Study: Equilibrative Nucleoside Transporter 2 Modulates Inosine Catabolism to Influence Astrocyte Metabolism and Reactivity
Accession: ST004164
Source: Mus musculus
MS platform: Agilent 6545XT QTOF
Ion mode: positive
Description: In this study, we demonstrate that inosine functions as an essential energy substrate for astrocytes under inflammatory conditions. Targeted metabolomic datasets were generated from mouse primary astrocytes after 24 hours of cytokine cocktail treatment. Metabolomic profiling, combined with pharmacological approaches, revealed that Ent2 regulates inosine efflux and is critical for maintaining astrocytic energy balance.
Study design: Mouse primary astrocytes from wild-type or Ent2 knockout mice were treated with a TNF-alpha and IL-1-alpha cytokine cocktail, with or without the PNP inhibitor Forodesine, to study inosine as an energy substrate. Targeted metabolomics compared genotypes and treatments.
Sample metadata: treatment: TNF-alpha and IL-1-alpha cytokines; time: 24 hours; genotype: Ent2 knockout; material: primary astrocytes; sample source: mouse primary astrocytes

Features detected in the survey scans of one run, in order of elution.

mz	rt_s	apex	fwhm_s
152.107	59	3.2e2	3
141.110	59	1.1e3	9
283.174	60	1.4e3	13
327.200	60	7.5e2	13
300.201	60	4.2e2	12
146.165	61	5.3e2	11
158.086	61	3.7e2	5
194.117	61	9.5e2	12
215.223	61	9.4e2	11
227.183	62	1.4e3	5
203.223	62	6.1e2	8
129.139	62	5.6e2	9
216.125	62	3.3e2	9
104.106	62	8.3e2	15
202.179	63	5.7e2	14
158.165	63	4.1e2	13
72.081	63	3.9e2	7
434.311	63	3.8e2	16
222.113	63	3.8e2	9
175.152	65	3.1e2	12
261.035	66	3.6e2	7
227.223	67	9.9e2	13
168.011	67	4.8e2	13
347.037	67	4.2e2	6
139.088	67	7.2e2	12
187.053	68	1.5e3	3
136.062	68	7.6e2	7
473.264	68	6.9e2	16
177.112	68	4.8e2	11
105.954	68	4.7e2	16
115.087	68	3.6e2	2
348.031	68	3.5e2	3
218.107	68	3.2e2	7
366.000	68	4.2e2	5
100.112	68	3.6e2	6
283.949	68	2.9e2	2
138.938	69	5.7e2	7
140.937	69	3.5e2	3
151.111	70	2.9e2	3
223.977	70	3.9e2	9
123.116	71	3.8e2	2
425.362	71	4.2e2	8
427.377	72	7.0e2	22
209.117	72	3.3e2	4
838.908	72	2.7e2	4
215.126	72	1.4e3	6
59.060	72	9.9e2	8
101.060	72	6.3e2	19
228.195	72	4.5e2	9
111.044	72	4.4e2	11
165.092	72	3.4e2	5
83.085	72	2.9e2	4
139.972	73	9.9e2	6
726.881	73	8.9e2	12
724.884	73	5.8e2	6
490.920	73	5.8e2	5
389.911	73	5.1e2	6
141.969	73	4.6e2	8
730.875	73	3.8e2	8
731.836	73	3.4e2	8
957.889	73	3.3e2	3
749.806	73	3.0e2	3
101.040	73	8.3e2	4
375.934	73	7.1e2	12
373.937	73	7.1e2	10
55.990	73	5.4e2	4
316.177	73	4.7e2	3
149.096	73	3.9e2	16
604.945	73	3.8e2	7
255.195	73	3.8e2	5
166.061	73	3.5e2	6
742.855	73	3.5e2	4
81.070	74	1.5e3	6
88.112	74	1.5e3	5
102.128	74	1.4e3	6
167.107	74	1.2e3	10
728.878	74	6.2e2	17
157.943	74	6.1e2	5
492.916	74	5.0e2	16
142.090	74	4.7e2	4
103.056	74	4.4e2	4
87.025	74	3.7e2	3
508.891	74	3.3e2	3
219.140	74	2.8e2	2
744.852	74	2.6e2	4
83.050	74	1.3e3	6
95.086	74	1.2e3	9
134.096	74	1.2e3	4
59.049	74	1.1e3	7
118.013	74	7.9e2	7
55.054	74	6.0e2	14
391.908	74	4.9e2	6
90.091	74	4.6e2	5
240.195	74	4.4e2	4
277.181	74	4.2e2	4
162.091	74	3.0e2	4
134.063	75	9.9e2	6
84.003	75	7.1e2	5
135.104	75	5.8e2	4
161.107	75	5.6e2	4
159.059	75	5.4e2	5
205.134	75	5.1e2	5
153.091	75	5.0e2	7
227.158	75	4.3e2	4
239.127	75	3.9e2	10
203.977	75	3.4e2	5
265.135	75	3.3e2	4
234.221	75	3.0e2	3
106.066	75	1.4e3	5
79.054	75	1.2e3	6
121.101	75	1.2e3	7
212.143	75	1.2e3	5
235.019	75	1.2e3	6
461.043	75	1.0e3	5
248.051	75	7.8e2	3
124.111	75	7.1e2	5
180.102	75	6.5e2	8
180.138	75	6.5e2	4
168.138	75	5.3e2	5
208.170	75	4.8e2	5
270.978	75	4.5e2	2
211.133	75	4.4e2	19
238.181	75	4.2e2	4
684.201	75	3.4e2	3
251.184	75	2.5e2	4
237.195	76	1.4e3	4
101.071	76	1.0e3	4
196.133	76	9.9e2	3
102.091	76	9.8e2	5
176.143	76	9.2e2	4
172.096	76	8.9e2	5
226.158	76	7.7e2	5
198.113	76	6.7e2	2
181.123	76	6.4e2	7
176.876	76	6.1e2	14
96.080	76	5.8e2	6
191.154	76	5.0e2	4
172.111	76	4.9e2	4
224.200	76	4.8e2	4
346.125	76	4.7e2	3
390.920	76	4.3e2	2
236.165	76	4.3e2	6
369.989	76	4.2e2	3
206.190	76	4.0e2	3
155.107	76	4.0e2	9
222.149	76	3.8e2	4
197.118	76	3.3e2	2
102.037	76	3.0e2	2
70.029	76	1.5e3	4
178.158	76	1.4e3	5
288.289	76	1.2e3	8
139.075	76	1.2e3	7
182.153	76	1.1e3	5
128.107	76	1.0e3	3
216.123	76	9.1e2	4
178.122	76	8.4e2	5
140.107	76	7.6e2	4
107.085	76	6.8e2	9
214.144	76	6.6e2	5
126.091	76	6.2e2	7
164.107	76	5.7e2	5
166.122	76	4.9e2	5
141.066	76	4.7e2	3
141.091	76	4.7e2	21
210.149	76	4.1e2	4
96.045	77	9.7e2	3
109.101	77	7.9e2	21
226.144	77	6.9e2	4
94.065	77	6.7e2	6
109.076	77	6.0e2	44
168.102	77	5.4e2	10
206.154	77	4.8e2	5
208.134	77	3.2e2	3
249.135	77	1.5e3	3
247.020	77	1.3e3	2
95.060	77	1.3e3	3
78.034	77	1.3e3	3
423.275	77	1.2e3	2
393.209	77	1.2e3	2
445.287	77	1.0e3	2
256.175	77	1.0e3	1
87.044	77	1.0e3	3
93.012	77	9.8e2	2
197.074	77	9.3e2	2
401.262	77	9.0e2	2
259.021	77	8.5e2	3
169.133	77	8.1e2	2
467.300	77	7.9e2	2
295.154	77	7.9e2	2
112.076	77	7.8e2	6
209.164	77	7.3e2	1
186.112	77	7.1e2	6
147.077	77	7.1e2	2
113.060	77	6.9e2	21
131.082	77	6.7e2	2
156.011	77	6.5e2	2
100.952	77	6.4e2	4
489.314	77	6.0e2	2
158.027	77	5.9e2	5
99.044	77	5.8e2	23
